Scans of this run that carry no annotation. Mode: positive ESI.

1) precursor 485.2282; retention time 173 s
423.2266:100
180.1006:42
295.1555:30
424.2283:29
182.1166:18
363.2065:17
350.1989:16
181.1076:15
244.1341:13
294.1495:11
408.2047:11
483.2605:9
122.0942:9
364.2083:8
317.1862:8
316.1767:8
296.1629:8
136.0737:7

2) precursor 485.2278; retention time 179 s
423.2271:100
295.1553:40
180.1014:37
424.2295:28
363.2056:23
350.1995:21
294.1485:20
408.2048:19
296.1609:14
181.1069:12
317.1837:12
316.1763:12
182.1165:12
244.1312:11
467.2178:9
298.1437:9
305.1851:8
439.2197:8

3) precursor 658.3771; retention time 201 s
655.3417:100
656.3395:20
244.0925:13
428.2141:10
157.1323:7
654.3405:7
299.1707:5
216.0942:4
357.1747:4

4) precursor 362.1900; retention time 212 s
362.1911:100
136.0742:64
180.1021:53
296.1067:34

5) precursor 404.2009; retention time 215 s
404.2019:100
99.0433:20
347.1615:12
392.1904:11
401.6985:10
349.1774:10
391.1942:9
261.1349:9
129.1009:9
161.0621:8
182.0769:7
375.1969:7
157.1062:7
166.0911:7
181.1380:7
87.0433:7
89.0587:7
112.0496:6

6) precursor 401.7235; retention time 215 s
349.1874:100
89.0585:91
180.1025:82
111.0431:79
274.1278:67
347.1639:61
130.0661:58
177.1107:56
399.2595:55
108.0805:52
244.1135:51
331.1701:50
341.1159:50
338.0875:50
133.0858:49
220.1049:46

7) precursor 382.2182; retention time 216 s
89.0596:100
133.0847:90
177.1114:81
277.0924:68
180.0996:64
84.0793:53
182.0934:47
136.0752:43
189.0430:35
210.0921:32
212.1054:30

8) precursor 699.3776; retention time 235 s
699.3770:100
696.3670:12
133.0845:9
481.2597:8
696.8720:7
697.3693:7
525.2900:6
437.2355:6
697.8667:5
393.2135:5
349.1823:5
89.0595:4
569.3156:4
305.1581:4
261.1283:3
177.1103:3
287.1483:3
438.2439:3

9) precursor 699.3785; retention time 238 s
699.3770:100
696.3698:13
133.0852:9
696.8717:8
89.0588:5
437.2350:5
481.2635:4
393.2095:4
697.3664:4
349.1830:4
177.1110:4
305.1556:4
261.1305:4
525.2899:4
697.8663:2
87.0416:2
569.3181:2
217.1033:2

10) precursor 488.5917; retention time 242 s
474.3575:100
345.1446:29
475.3607:12
346.1459:6
128.0695:6
481.2648:6

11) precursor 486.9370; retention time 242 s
345.1445:100
474.3589:25
285.1246:14
346.1471:14
393.2083:11
437.2346:10
182.0805:8
206.1195:8
344.1378:8
349.1842:8
481.2526:7
485.2934:7
327.1295:7
180.0999:6
89.0548:6
332.1241:5
261.1275:5
389.2317:5

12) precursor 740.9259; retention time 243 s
133.0845:100
89.0583:95
177.1113:65
593.3378:47
437.2361:46
393.2112:45
525.2886:43
481.2610:41
349.1843:38
305.1585:30
569.3194:28
131.0690:28
613.3430:27
468.2496:17
243.1217:17
287.1436:16
331.1738:16
463.2558:16

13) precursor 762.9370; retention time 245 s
133.0842:100
89.0590:40
177.1112:37
481.2576:24
331.1714:21
569.3110:21
525.2840:20
349.1833:18
305.1584:14
303.1638:14
393.2138:13
375.1967:13
134.0898:12
195.1198:10
437.2337:10
144.0774:10
327.2038:10
613.3411:10

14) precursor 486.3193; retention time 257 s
486.3212:100
468.3119:51
472.3385:32
469.3141:17
450.3016:11
159.1170:10
126.0903:9
343.1268:8
445.2610:8
484.3046:7
173.1301:7
180.1018:7
343.1646:7
359.1594:6
423.1911:6
446.2660:6
107.0459:6
107.0844:6

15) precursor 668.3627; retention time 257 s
668.3643:100
275.1742:23
624.3714:10
666.3391:6
665.3146:6
293.1839:6
150.0895:6
276.1773:5
376.1855:4
470.2627:3
625.3782:3
650.3576:3
525.2627:2
168.0999:2
595.3406:2
332.1933:2
301.1518:2
294.1923:2

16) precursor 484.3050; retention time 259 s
484.3052:100
466.2964:37
448.2832:21
467.2987:15
449.2875:7
468.3022:2
482.3199:2

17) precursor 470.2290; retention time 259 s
345.1446:100
347.1599:29
346.1504:26
287.1370:13
329.1533:12
180.0996:11
330.1380:9
166.0524:7
412.2194:7
468.2495:5
328.1078:5
317.2022:5
251.1781:4
300.1418:4
137.0618:4
327.1306:4

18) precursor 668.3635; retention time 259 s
668.3660:100
275.1778:32
666.3195:31
665.3123:21
358.2131:12
622.0359:12
233.1286:11
376.2170:10
317.1864:10
470.2631:9
595.3467:9
150.0914:9
194.1180:9
293.1841:9
120.0788:9
180.1009:8
624.3715:8
650.3989:8

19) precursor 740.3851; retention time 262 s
740.3875:100
468.2493:75
343.1643:56
593.3329:52
180.1001:31
324.1067:26
470.2635:26
344.1707:25
275.1732:24
595.3455:21
252.1240:18
377.2085:17
291.1694:16
469.2503:14
434.2220:12
323.1299:12
466.2339:11
594.3293:11

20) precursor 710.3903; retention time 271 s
710.3922:100
585.3046:35
708.3766:28
586.3043:15
707.3827:10
293.1291:9
386.1795:6
180.0990:5
460.2256:5
458.2046:5
459.2136:5
418.2144:4
540.3038:4
583.3004:4
303.1744:4
548.2035:4
582.3098:4
466.2736:3

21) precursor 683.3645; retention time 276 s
266.1010:100
194.1172:49
303.1699:37
204.1009:28
319.2024:24
391.1864:15
267.1059:13
304.1729:12
220.0949:11
126.0905:9
268.1149:7
192.1005:6
293.1840:6
345.1803:6
470.2648:5
195.1222:5
320.2070:5
176.1058:4

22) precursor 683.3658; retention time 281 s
266.1014:100
194.1163:36
303.1701:24
319.2028:16
267.1044:15
391.1863:14
204.1005:14
220.0970:7
304.1771:7
192.0980:4
345.1798:4

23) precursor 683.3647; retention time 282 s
266.1014:100
194.1171:26
303.1661:20
319.1999:18
391.1797:16
267.1029:16
220.0936:11
293.1861:10
204.1037:10
470.2611:8
180.1004:7
484.2924:7
595.3397:6
268.1216:5
329.1840:5
609.3715:5
390.3017:5
681.3348:5

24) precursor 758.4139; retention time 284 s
758.4095:100
275.1754:19
595.3489:17
470.2648:15
756.3936:15
303.1675:9
276.1764:9
395.2315:9
293.1887:8
615.3100:8
280.1326:6
345.1795:5
268.1364:5
343.1608:5
344.1728:5
593.3254:5
120.0819:4
150.0901:4

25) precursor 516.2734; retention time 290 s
162.1121:100
457.2048:11
163.1152:10
313.1612:10
355.1667:7
252.1400:5
458.2032:5

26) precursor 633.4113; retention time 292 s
388.2852:100
543.3822:34
390.3011:22
389.2860:22
246.1307:20
633.4131:15
327.1327:14
545.4041:12
544.3839:11
244.0804:10
222.1120:10
394.2771:9
200.1275:9
454.2912:9
226.0670:8
177.1124:8
617.1381:7
442.2944:7

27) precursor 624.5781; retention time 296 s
622.0281:100
623.0317:17
540.0049:12
477.9883:5
558.0156:4

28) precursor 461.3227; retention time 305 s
461.3224:100
409.2712:12
185.1357:4
145.1005:4
458.3684:3
173.1331:3
199.1507:3
239.1837:3
241.1955:2
171.1172:2
213.1626:2
159.1149:2
285.1845:2

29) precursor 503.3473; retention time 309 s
503.3454:100
485.3365:79
467.3257:58
486.3402:32
468.3273:21
425.3170:8
487.3872:6
469.3358:5
487.3417:4
454.2580:4
443.3241:4
255.1849:3

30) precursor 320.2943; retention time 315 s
320.2935:100
80.0483:23

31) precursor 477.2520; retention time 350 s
431.2473:100
449.2587:86
413.2336:29
432.2507:24
450.2601:24
395.2283:23
165.0915:13
414.2426:8
396.2270:7
467.2702:6
433.2493:5
80.9466:5
109.0988:5
121.0996:4

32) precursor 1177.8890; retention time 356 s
357.2789:100
358.2820:38
375.2890:26
785.5930:20
786.5964:10
339.2680:9
376.2924:7
359.2851:5

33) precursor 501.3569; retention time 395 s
501.3529:100
499.3765:28
413.2411:11
431.2460:11
449.2552:8
414.2326:7
395.2233:6

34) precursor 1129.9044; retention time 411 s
359.2945:100
360.2978:26
341.2840:14
323.2734:5

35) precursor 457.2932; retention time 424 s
457.2929:100
165.0900:23
163.1454:5
121.0983:4
149.1333:3
173.1347:3
439.2841:3
166.0917:3

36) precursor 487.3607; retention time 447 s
487.3612:100
485.3583:22
128.9498:5

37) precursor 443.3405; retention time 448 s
165.0893:100
149.0947:39
166.0886:24
80.9455:20

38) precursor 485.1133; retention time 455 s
485.1148:100
375.1720:68
319.1089:59
263.0458:24
376.1759:14
301.0636:7
483.3356:6
299.0667:6
225.0581:5

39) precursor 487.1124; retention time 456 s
485.1118:100
375.1716:65
319.1124:41
485.3578:40
487.1122:31
263.0474:20
376.1750:20
320.1177:13
431.2344:12
158.9614:5
128.9511:5

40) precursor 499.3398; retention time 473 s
499.3405:100
497.2791:23
441.2168:6
442.2197:2

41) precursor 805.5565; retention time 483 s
805.5595:100
413.2689:4
184.0704:3
230.1128:2
133.0841:2

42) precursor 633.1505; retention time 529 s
633.1497:100
357.0671:11
223.0632:7
225.0585:5
356.0735:4
358.0704:4
355.0697:4
373.0982:3
301.0622:3
359.0689:3
299.0695:2
268.9973:2
283.0479:2
431.0883:2
285.0093:2
343.0104:2
329.2405:2
282.0543:2

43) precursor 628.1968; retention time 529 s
355.0692:100
223.0641:50
356.0701:47
299.0602:41
281.0502:30
266.9984:27
285.0106:25
357.0698:23
207.0329:19
73.0468:17
341.0161:16
286.0109:15
224.0645:14
359.0307:14
225.0422:13
371.0990:12
429.0844:10
300.0625:9

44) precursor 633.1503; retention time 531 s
633.1489:100
357.0680:13
356.0687:8
358.0680:5
287.0077:5
355.0665:5
264.9278:4
299.0571:4
342.7829:4
225.0484:4
361.0280:4

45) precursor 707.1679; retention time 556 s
707.1704:100
223.0651:11
284.8146:9
355.0688:8
357.0609:6
361.0298:5

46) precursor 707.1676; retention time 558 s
707.1689:100
355.0699:7
357.0715:6
266.9987:6
223.0582:3
283.0448:3
242.8519:3
359.0293:2
281.0481:2
346.7868:2
447.7119:2
224.0646:2
359.0760:2

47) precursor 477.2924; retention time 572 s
253.0415:100
309.1039:37
365.1678:21
366.1697:10
147.1151:8
177.0129:8
254.0456:8
184.8864:6
310.1073:6
80.9473:5
363.1776:5
307.1096:5

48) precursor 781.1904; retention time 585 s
781.1886:100
356.0700:6
357.0726:6
355.0737:5
429.0916:4
342.7727:4
284.8120:4
216.9180:3
342.0127:3
150.0411:3
361.0298:3
343.0154:3
341.0223:3
266.9941:3
372.0938:3
283.0530:2
223.0654:2
359.0295:2

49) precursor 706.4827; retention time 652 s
706.4820:100
226.9513:8
216.9217:7
206.8917:6
208.8892:5
200.9514:5
703.4482:4
218.9173:4
551.3246:4
266.8512:3

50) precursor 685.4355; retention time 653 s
685.4362:100

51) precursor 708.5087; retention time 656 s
706.4815:100
706.1480:81
706.8174:56
226.9480:4

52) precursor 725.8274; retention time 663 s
725.8315:100
685.4344:92
686.4424:39
226.9498:21
158.9621:14
216.9182:11
90.9750:10
218.9177:9
687.4376:8
206.8959:5

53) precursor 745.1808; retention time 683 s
745.1769:100
559.5184:8
216.9213:8
226.9536:4
342.2127:4
158.9641:4

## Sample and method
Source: Homo sapiens
Acquired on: maXis
Study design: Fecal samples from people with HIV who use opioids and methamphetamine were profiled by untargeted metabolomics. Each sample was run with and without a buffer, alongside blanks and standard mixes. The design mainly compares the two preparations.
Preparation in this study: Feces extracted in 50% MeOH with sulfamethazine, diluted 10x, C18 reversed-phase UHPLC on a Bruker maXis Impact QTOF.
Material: feces
Method: C18 RP-UHPLC, Bruker maXis Impact
Treatment: no buffer
Clinical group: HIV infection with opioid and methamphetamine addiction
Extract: 50% methanol
Project: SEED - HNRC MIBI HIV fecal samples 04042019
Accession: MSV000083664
